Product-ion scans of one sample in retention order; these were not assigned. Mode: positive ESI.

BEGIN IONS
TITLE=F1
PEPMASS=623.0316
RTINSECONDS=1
331.9532 14
393.9711 21
413.9732 15
415.9703 14
455.9886 20
475.9888 22
477.9877 34
540.0062 100
558.0181 31
623.0316 89
END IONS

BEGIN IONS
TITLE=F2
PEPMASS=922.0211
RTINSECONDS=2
256.8279 6
284.9517 5
374.9317 5
677.8956 10
789.9860 8
922.0076 100
END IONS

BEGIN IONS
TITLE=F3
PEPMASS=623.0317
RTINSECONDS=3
331.9517 11
393.9683 21
413.9767 15
455.9868 20
475.9932 25
477.9893 37
540.0043 100
541.0060 12
558.0195 37
623.0314 99
END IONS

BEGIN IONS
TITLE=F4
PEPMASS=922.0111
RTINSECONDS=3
921.7091 5
921.8554 10
922.0192 100
END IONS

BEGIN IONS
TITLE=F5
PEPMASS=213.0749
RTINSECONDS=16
112.9991 6
114.0647 15
122.0552 6
124.1001 6
125.0730 13
138.0246 10
138.0536 100
139.0572 8
197.1001 7
202.0899 11
END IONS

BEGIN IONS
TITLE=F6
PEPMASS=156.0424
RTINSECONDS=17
95.0584 20
109.0756 100
110.0835 77
111.0881 30
112.0862 4
112.1141 4
137.0683 17
142.0704 7
145.0502 4
154.1242 4
END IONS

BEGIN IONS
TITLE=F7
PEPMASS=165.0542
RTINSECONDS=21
95.0486 11
95.0593 12
96.0567 5
102.0450 7
103.0537 59
107.0716 9
119.0494 9
120.0806 100
121.0830 18
123.0300 5
END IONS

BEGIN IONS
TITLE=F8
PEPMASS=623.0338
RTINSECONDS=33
331.9527 14
393.9673 23
413.9754 18
415.9705 16
455.9866 20
475.9917 27
477.9897 42
540.0070 100
558.0159 33
623.0322 89
END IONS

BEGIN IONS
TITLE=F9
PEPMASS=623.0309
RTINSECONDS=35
331.9531 14
393.9657 21
413.9770 15
415.9733 14
455.9848 19
475.9956 26
477.9852 42
540.0056 100
558.0159 36
623.0311 100
END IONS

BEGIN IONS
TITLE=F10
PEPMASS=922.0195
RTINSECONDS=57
168.0703 5
297.1304 13
314.1644 5
364.9828 5
397.1624 4
496.1905 4
789.9665 4
922.0140 100
END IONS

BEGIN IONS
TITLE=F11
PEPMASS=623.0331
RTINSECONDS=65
393.9705 21
413.9773 13
415.9707 13
455.9892 18
475.9924 20
477.9887 36
540.0046 100
541.0103 11
558.0178 33
623.0311 98
END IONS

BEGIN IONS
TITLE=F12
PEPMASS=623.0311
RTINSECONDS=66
331.9536 16
393.9706 22
415.9720 15
455.9834 19
475.9900 29
477.9901 41
540.0052 100
541.0087 15
558.0170 36
623.0321 92
END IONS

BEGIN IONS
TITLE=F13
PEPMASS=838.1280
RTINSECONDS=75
144.0816 38
217.0978 23
218.0951 10
415.9716 4
540.0165 3
541.0076 3
621.9434 14
622.0279 100
622.9781 7
623.0316 13
END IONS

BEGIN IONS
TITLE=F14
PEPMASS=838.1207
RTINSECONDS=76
144.0441 4
144.0822 24
217.0975 22
218.0936 11
219.0951 3
273.1394 2
540.0013 4
621.9017 4
622.0283 100
623.0368 17
END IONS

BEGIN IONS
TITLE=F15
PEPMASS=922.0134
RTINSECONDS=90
140.0714 5
217.0627 5
239.0791 4
483.1686 4
496.2543 5
668.5894 4
677.9342 5
922.0179 100
END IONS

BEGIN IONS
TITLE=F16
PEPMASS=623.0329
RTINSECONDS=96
331.9542 12
393.9706 25
413.9754 16
415.9721 14
455.9855 17
475.9941 25
477.9888 43
540.0068 100
558.0181 41
623.0333 97
END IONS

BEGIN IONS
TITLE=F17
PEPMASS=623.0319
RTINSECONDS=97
331.9531 13
393.9696 24
413.9774 14
415.9703 15
455.9859 21
475.9917 25
477.9888 40
540.0062 100
558.0188 38
623.0294 96
END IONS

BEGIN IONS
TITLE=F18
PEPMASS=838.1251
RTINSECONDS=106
144.0812 23
217.0949 29
218.0952 22
366.0466 4
621.8675 4
622.0286 100
622.9446 5
622.9820 9
623.0358 20
644.0082 8
END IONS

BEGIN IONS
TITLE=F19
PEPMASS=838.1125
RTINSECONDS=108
144.0819 28
217.0965 37
218.0449 4
218.0929 25
219.0887 5
220.0937 5
355.1101 4
621.9099 9
622.0300 100
623.0239 18
END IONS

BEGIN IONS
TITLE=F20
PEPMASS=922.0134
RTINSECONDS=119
347.1615 4
354.3557 4
447.0452 6
502.2783 4
790.0128 4
867.1370 4
922.0112 100
END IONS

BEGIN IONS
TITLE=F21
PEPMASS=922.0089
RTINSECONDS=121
155.0843 6
292.1425 7
310.1746 5
877.7848 6
922.0196 100
END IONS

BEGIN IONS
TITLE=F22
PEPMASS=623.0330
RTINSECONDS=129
393.9682 22
413.9778 16
415.9745 16
455.9869 21
475.9943 22
477.9889 38
540.0065 100
541.0098 12
558.0182 33
623.0310 81
END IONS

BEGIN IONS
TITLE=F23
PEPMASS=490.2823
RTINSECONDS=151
173.1266 100
174.1371 15
177.0892 21
183.1110 10
187.1415 13
201.0779 16
201.1295 51
202.1296 11
215.1363 21
263.1097 11
END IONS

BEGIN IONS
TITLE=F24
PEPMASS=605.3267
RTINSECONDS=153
136.0740 10
147.0763 17
171.1446 9
199.1438 15
227.1009 10
228.1354 6
244.1273 100
245.1279 15
407.1827 7
408.1884 6
END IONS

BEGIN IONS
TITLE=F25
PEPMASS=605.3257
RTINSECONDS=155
136.0752 14
147.0760 16
171.1470 16
187.1088 4
199.1431 12
227.0990 6
244.1289 100
245.1328 12
261.1169 5
407.1857 7
END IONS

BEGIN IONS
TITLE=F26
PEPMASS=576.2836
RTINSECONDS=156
186.0937 10
197.1240 14
199.0820 10
217.1211 16
229.1183 16
229.1461 11
231.0636 14
301.0710 100
344.1447 10
429.2264 10
END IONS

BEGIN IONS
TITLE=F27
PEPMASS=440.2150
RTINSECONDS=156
110.0673 56
143.0505 9
143.0805 23
156.0496 11
156.0783 100
214.1200 19
215.1234 12
223.1452 14
269.1595 11
308.1681 10
END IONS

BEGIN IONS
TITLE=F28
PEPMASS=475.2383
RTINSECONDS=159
136.0755 49
185.0534 43
199.1432 23
201.1214 22
203.0662 51
229.1198 51
231.0601 100
247.1268 25
344.1430 22
362.1432 24
END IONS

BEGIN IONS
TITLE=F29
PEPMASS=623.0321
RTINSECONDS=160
263.1052 15
331.9514 12
393.9723 21
413.9740 14
455.9886 17
475.9900 20
477.9887 37
540.0051 98
558.0153 35
623.0308 100
END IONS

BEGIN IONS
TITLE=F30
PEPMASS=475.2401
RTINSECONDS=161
116.0729 37
136.0749 100
158.0472 29
171.1493 57
185.0546 46
199.1457 37
201.1236 35
203.0650 40
231.0633 63
279.1311 46
END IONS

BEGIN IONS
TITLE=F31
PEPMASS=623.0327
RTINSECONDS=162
331.9529 14
393.9704 24
413.9776 14
415.9717 15
455.9867 22
475.9948 28
477.9885 39
540.0058 100
558.0163 33
623.0338 92
END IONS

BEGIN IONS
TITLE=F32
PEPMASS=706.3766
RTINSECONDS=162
136.0750 20
171.1480 16
199.1409 20
226.1176 54
227.1201 14
248.1180 19
261.1251 15
345.1766 100
346.1769 17
508.2404 21
END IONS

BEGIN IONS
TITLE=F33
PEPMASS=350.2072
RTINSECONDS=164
120.0799 100
121.0864 18
136.0743 8
163.1155 6
181.0985 28
192.1124 11
203.1375 7
220.1183 6
233.1685 17
250.1015 6
END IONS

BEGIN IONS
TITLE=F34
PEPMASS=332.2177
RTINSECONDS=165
118.0816 3
120.0805 3
128.1076 14
171.1497 3
173.1263 100
174.1308 12
185.1674 10
192.0864 3
213.1620 3
251.0911 4
END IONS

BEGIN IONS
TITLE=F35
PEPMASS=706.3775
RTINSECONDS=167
171.1502 27
198.1239 19
199.1448 23
226.1192 57
230.1090 12
327.1648 14
345.1758 100
346.1672 22
508.2342 16
644.0068 14
END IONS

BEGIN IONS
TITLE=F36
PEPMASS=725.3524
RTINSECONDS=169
136.0758 18
171.1491 16
199.1375 13
245.0933 23
267.1005 15
300.1519 13
346.1449 9
364.1543 100
365.1607 21
527.2010 17
END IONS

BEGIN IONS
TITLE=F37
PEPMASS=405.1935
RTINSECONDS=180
110.0707 42
133.0605 16
143.1199 18
166.0588 41
223.1527 30
234.1211 18
251.1502 100
350.2162 19
352.1609 20
380.1516 16
END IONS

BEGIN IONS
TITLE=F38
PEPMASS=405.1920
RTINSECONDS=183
110.0693 24
133.0615 18
166.0616 32
209.1404 17
223.1528 30
234.1245 36
251.1498 100
252.1564 17
350.2182 21
352.1587 31
END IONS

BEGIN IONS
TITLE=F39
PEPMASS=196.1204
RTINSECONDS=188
103.0523 52
110.0728 15
111.0792 9
120.0804 100
130.0828 16
135.0256 8
135.0460 18
147.1104 17
175.1085 12
194.1217 10
END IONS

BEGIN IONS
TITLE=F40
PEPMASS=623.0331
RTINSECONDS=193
331.9500 15
393.9687 26
413.9764 14
415.9722 15
455.9846 22
475.9917 26
477.9905 39
540.0051 99
558.0160 37
623.0323 100
END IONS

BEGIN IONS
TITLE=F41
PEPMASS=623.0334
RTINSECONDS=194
393.9705 29
413.9742 17
415.9723 14
455.9868 25
475.9953 24
477.9890 43
540.0058 100
541.0074 14
558.0192 38
623.0306 96
END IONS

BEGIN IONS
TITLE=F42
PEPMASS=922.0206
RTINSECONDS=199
146.1642 13
156.0791 6
203.0965 6
263.0975 9
268.1636 9
327.1534 6
488.2736 6
598.1547 6
641.2094 6
922.0212 100
END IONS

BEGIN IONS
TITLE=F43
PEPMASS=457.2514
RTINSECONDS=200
116.0722 36
136.0774 27
141.1000 29
200.1349 40
201.1210 100
211.1102 24
228.1322 28
229.1020 20
229.1199 25
229.1546 36
END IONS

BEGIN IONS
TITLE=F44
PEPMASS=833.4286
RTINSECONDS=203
189.1143 22
215.1372 19
316.1356 19
344.1432 100
427.1806 21
429.2292 23
445.1913 25
540.2655 26
558.2809 20
833.4178 46
END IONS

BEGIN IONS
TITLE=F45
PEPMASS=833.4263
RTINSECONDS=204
229.1207 21
344.1432 100
377.1995 20
427.1811 53
429.2327 29
445.1941 29
540.2665 31
558.2833 21
627.2916 23
833.4266 89
END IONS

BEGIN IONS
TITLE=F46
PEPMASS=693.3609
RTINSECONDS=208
155.0837 45
166.0486 34
199.1800 14
215.1362 16
302.1473 25
313.1217 24
403.2032 20
467.1940 100
468.1914 28
469.1899 14
END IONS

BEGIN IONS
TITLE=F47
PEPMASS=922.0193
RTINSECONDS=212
184.0789 6
212.1026 6
282.1862 8
290.0949 7
294.1578 6
302.1295 10
487.1168 6
524.3159 6
676.3574 7
922.0209 100
END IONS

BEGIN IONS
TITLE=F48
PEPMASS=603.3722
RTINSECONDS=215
159.0762 19
173.1287 95
174.1296 13
187.1445 18
189.1231 28
201.1238 100
202.1295 12
215.1373 40
290.1701 30
314.2014 16
END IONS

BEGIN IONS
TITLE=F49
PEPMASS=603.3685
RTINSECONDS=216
159.0753 21
173.1275 100
187.1432 23
189.1227 25
199.1794 16
201.1217 99
215.1385 42
227.1762 15
290.1728 22
314.2074 19
END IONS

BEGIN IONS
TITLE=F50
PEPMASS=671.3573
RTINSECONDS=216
159.1178 12
185.0905 13
201.1223 83
215.1397 100
216.1380 12
229.1181 31
230.1210 8
231.1259 9
330.1625 13
342.1962 9
END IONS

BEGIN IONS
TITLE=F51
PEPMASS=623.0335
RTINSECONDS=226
393.9691 23
413.9743 15
415.9731 15
455.9889 20
475.9946 23
477.9910 40
540.0061 100
541.0115 13
558.0193 31
623.0343 95
END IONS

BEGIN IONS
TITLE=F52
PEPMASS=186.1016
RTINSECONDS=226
103.0547 15
117.0601 9
129.0533 9
130.0700 13
144.0704 31
159.0958 11
170.0710 23
171.0791 54
184.0756 9
186.0986 100
END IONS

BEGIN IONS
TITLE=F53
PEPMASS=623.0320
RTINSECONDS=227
331.9541 14
393.9713 25
413.9782 19
415.9706 12
455.9855 23
475.9945 26
477.9871 42
540.0057 100
558.0157 36
623.0311 95
END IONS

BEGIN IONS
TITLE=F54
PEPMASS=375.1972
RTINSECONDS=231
104.1054 20
110.0687 8
120.0848 6
127.0308 18
170.0624 22
184.0325 7
184.0720 100
185.0735 9
219.1764 14
263.2014 14
END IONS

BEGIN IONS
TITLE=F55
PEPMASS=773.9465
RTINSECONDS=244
337.2505 14
338.2539 4
462.2658 100
463.2699 30
464.2676 9
480.2757 42
481.2797 13
498.2868 27
499.2907 9
516.2966 10
END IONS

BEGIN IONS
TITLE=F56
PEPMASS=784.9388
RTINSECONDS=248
337.2527 17
462.2668 95
463.2664 26
480.2766 38
498.2893 24
502.2582 11
520.2662 25
538.2795 100
539.2831 31
540.2810 10
END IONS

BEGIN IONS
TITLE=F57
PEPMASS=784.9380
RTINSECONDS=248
337.2516 16
462.2657 100
463.2706 28
480.2773 37
481.2824 11
498.2872 17
502.2611 10
520.2703 22
538.2795 99
539.2852 31
END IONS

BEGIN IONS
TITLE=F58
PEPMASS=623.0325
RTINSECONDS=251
331.9503 13
393.9703 22
413.9772 16
415.9703 14
455.9875 18
475.9937 24
477.9884 39
540.0057 100
558.0180 34
623.0323 95
END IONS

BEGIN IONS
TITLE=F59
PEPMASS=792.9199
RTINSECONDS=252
337.2524 19
462.2665 100
463.2672 31
464.2710 13
480.2753 37
498.2910 16
516.3018 12
520.2686 12
538.2786 38
539.2875 12
END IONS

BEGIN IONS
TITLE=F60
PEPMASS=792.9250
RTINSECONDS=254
337.2532 16
462.2679 100
463.2662 27
480.2791 32
481.2775 10
498.2883 20
500.2152 9
520.2714 14
538.2820 47
539.2832 14
END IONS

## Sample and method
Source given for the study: animalia
Instrument: maXis
Preparation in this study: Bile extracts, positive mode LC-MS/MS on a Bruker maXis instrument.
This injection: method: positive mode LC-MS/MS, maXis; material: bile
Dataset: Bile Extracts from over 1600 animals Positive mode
